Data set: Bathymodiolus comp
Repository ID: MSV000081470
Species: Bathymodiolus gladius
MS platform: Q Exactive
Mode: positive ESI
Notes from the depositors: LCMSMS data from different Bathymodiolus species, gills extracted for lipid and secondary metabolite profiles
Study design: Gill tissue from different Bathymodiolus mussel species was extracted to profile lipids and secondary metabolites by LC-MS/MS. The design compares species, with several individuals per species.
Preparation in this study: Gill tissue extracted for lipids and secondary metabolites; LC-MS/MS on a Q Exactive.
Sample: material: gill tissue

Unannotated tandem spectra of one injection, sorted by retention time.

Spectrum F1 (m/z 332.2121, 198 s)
strong (>30%): 332.2122 98.9846
medium (5-30%): 270.2697 304.8646
weak (<5%): 260.8747 269.2663 176.9891 303.8667 261.8560 259.8781 268.2641

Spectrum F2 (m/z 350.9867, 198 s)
strong (>30%): 101.0601
medium (5-30%): 350.9869 290.1586 274.9785 139.0154 59.0499 274.8717 272.9809

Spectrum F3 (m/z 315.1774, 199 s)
strong (>30%): 315.1773 254.2113 254.2474
medium (5-30%): 256.8787 300.8685 85.0290 218.0679 190.0722 282.8587
weak (<5%): 255.2150 269.1336 255.2506 257.8801 301.8693 66.9274 176.8679 238.8683 301.0562 257.1746

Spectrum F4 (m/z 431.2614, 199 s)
strong (>30%): 431.2630
medium (5-30%): 98.9845
weak (<5%): 361.0256 208.9538 91.0579 89.0602 75.0005

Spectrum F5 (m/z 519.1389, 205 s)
strong (>30%): 299.0614 167.0554
medium (5-30%): 91.0577 344.9754 359.0279 67.0802 149.0448 300.0626 281.0511 225.0431
weak (<5%): 239.0947

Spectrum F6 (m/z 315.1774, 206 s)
strong (>30%): 315.1774 254.2113 254.2475
medium (5-30%): 256.8785 300.8685 218.0672 85.0289 282.8579 190.0719
weak (<5%): 269.1332 238.8682 257.8806 301.8698 255.2151 269.2662 255.2507 301.0561

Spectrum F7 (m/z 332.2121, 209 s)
strong (>30%): 332.2123 98.9846
medium (5-30%): 270.2698 304.8653
weak (<5%): 260.8749 176.9893 269.2662 100.9888 85.0288 303.8662 261.8567 286.8539

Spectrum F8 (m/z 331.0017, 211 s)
strong (>30%): 98.9845 269.2666
medium (5-30%): 85.0289 268.2635 176.9889 302.8662 270.2694 258.8769
weak (<5%): 174.9919

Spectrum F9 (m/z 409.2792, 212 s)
strong (>30%): 101.0601 350.0760
medium (5-30%): 59.0500 348.0600
weak (<5%): 66.9697

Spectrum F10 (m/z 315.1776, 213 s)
strong (>30%): 315.1776 254.2114 254.2477
medium (5-30%): 256.8789 300.8685 218.0670 190.0723 282.8584 85.0290
weak (<5%): 66.9618 269.1324 255.2145 238.8680 257.8802 255.2512 301.8696 176.8678 261.8558

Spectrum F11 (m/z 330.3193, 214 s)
strong (>30%): 268.2632 98.9845 269.2666
medium (5-30%): 85.0289

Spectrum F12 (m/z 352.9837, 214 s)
strong (>30%): 127.0325 201.0566 101.0601
medium (5-30%): 352.9856 59.0500 274.9787 139.0153 276.8698 102.0635 128.0403 266.8954
weak (<5%): 276.9776

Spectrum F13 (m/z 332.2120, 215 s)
strong (>30%): 332.2123 98.9846
medium (5-30%): 270.2697 304.8645 85.0288
weak (<5%): 260.8744 176.9889 269.2661 303.8676 261.8567 100.9886 86.0322

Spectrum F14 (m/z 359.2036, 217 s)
strong (>30%): 359.2039
medium (5-30%): 300.1599 298.2375 280.2289 313.1957
weak (<5%): 264.8806 240.2326 237.8745 256.9409 70.0654 266.9835 197.1161 259.1156 300.8856 302.8721 330.8528 301.9287 140.0680 68.0240 51.8975 56.0872

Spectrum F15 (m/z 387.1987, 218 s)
strong (>30%): 287.1464 59.0612 387.1968
medium (5-30%): 60.0816 326.1103 274.9533 278.8694 288.1501
weak (<5%): 327.1122

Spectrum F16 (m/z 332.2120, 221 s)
strong (>30%): 332.2123 98.9846
medium (5-30%): 270.2698 304.8652 176.9889 260.8746 85.0289
weak (<5%): 269.2670 100.9887 303.8682 261.8561

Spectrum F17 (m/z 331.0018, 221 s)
strong (>30%): 98.9846 269.2667
medium (5-30%): 85.0289 176.9890 268.2632 302.8668 270.2695 174.9919
weak (<5%): 258.8774

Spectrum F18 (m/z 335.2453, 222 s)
strong (>30%): 274.1931 238.2161
medium (5-30%): 289.1301 306.8635 262.8744 303.1411 98.9845 241.9179 324.8356 307.1430

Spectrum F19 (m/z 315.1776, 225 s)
strong (>30%): 315.1773 254.2112 254.2474
medium (5-30%): 256.8788 300.8685 218.0674 282.8578 190.0721
weak (<5%): 301.8701 269.1324 85.0289 238.8685 255.2140 257.8802 176.8679 301.0567 223.8948 255.2509

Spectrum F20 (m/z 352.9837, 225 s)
strong (>30%): 127.0326 101.0601 201.0565
medium (5-30%): 274.9796 352.9849 59.0499 102.0632 139.0157 276.9767 128.0403 276.8699 266.8968

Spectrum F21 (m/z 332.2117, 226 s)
strong (>30%): 332.2123 98.9846
medium (5-30%): 270.2698 304.8652 260.8752
weak (<5%): 176.9888 269.2668 303.8676 85.0288 259.8777 261.8565

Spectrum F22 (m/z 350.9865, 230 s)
strong (>30%): 101.0602
medium (5-30%): 350.9861 274.9790 139.0155 272.9817 59.0500 274.8719 196.9739

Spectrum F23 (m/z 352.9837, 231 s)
strong (>30%): 127.0326 101.0601 201.0563
medium (5-30%): 274.9782 59.0499 352.9854 139.0157 276.8705 276.9785 102.0636 128.0403

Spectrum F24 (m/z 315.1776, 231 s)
strong (>30%): 315.1772 254.2110 254.2473
medium (5-30%): 256.8785 300.8687 218.0674 282.8581 190.0722
weak (<5%): 85.0290 238.8682 269.1331 301.8702 255.2144 257.8799 261.8552 176.8674 149.9611 269.2663

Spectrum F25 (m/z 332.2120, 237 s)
strong (>30%): 332.2121 98.9845
medium (5-30%): 270.2695 304.8645 260.8747
weak (<5%): 269.2666 176.9888 261.8556 303.8649 268.2636 100.9887

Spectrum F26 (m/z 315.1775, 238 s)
strong (>30%): 315.1773 254.2111 254.2473
medium (5-30%): 256.8788 300.8689 282.8578 218.0672
weak (<5%): 190.0726 269.1328 238.8679 301.8695 257.8801 85.0287 255.2146 255.2512 176.8676

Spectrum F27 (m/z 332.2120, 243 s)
strong (>30%): 332.2122 98.9845
medium (5-30%): 270.2696 304.8649 260.8744
weak (<5%): 176.9890 269.2669 303.8685 286.8542

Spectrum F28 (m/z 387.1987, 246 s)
strong (>30%): 287.1464 59.0611 387.1971
medium (5-30%): 60.0815 274.9518 278.8698
weak (<5%): 247.0925

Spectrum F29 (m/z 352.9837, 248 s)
strong (>30%): 127.0325 101.0600 201.0567
medium (5-30%): 274.9788 352.9839 59.0499 139.0155 276.9766 102.0635 128.0401 276.8698
weak (<5%): 198.9712

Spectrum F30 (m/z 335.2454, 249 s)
strong (>30%): 274.1931 238.2165
medium (5-30%): 289.1300 306.8627 262.8741 324.8358 98.9846 303.1432

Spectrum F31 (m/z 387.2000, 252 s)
strong (>30%): 287.1475 59.0615 387.1982
medium (5-30%): 274.9541 60.0816 247.0954 278.8697 74.0610 297.1688

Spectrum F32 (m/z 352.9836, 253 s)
strong (>30%): 127.0326 101.0601 201.0565
medium (5-30%): 352.9846 139.0153 274.9780 59.0499 102.0633 276.8697 276.9770 128.0405

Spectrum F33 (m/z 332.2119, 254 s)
strong (>30%): 332.2122 98.9846
medium (5-30%): 270.2699 304.8652 260.8751 269.2666
weak (<5%): 176.9897 100.9888 303.8685

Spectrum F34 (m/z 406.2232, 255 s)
strong (>30%): 326.2662
medium (5-30%): 308.2558 80.0499
weak (<5%): 327.2693

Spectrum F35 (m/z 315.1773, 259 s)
strong (>30%): 315.1773 254.2112 254.2474 256.8786
medium (5-30%): 300.8685 218.0669 282.8583 269.1320
weak (<5%): 190.0723 301.8704 257.8806 238.8684 255.2137 255.2508 176.8681 124.9697

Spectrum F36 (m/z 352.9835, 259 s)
strong (>30%): 127.0326 101.0600 201.0566
medium (5-30%): 352.9849 59.0500 139.0155 274.9791 102.0632 276.9769 276.8697 128.0404 266.8948

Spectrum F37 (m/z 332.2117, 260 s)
strong (>30%): 332.2122 98.9846
medium (5-30%): 270.2697 260.8749 304.8647
weak (<5%): 176.9890 269.2675 303.8676 100.9887 259.8779 268.2632 286.8547 66.9973 271.2713

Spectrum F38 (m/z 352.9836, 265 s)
strong (>30%): 127.0325 101.0600 201.0567
medium (5-30%): 274.9789 352.9839 59.0499 276.8686 102.0633 139.0153 276.9771 128.0404

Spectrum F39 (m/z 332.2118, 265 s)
strong (>30%): 332.2120 98.9845
medium (5-30%): 270.2693 304.8651 260.8748
weak (<5%): 269.2671 176.9888 303.8657 100.9889 66.9980

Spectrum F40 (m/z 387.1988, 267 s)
strong (>30%): 287.1463 387.1970 59.0612
medium (5-30%): 274.9524 60.0815 297.1672 247.0943 278.8684 263.0886
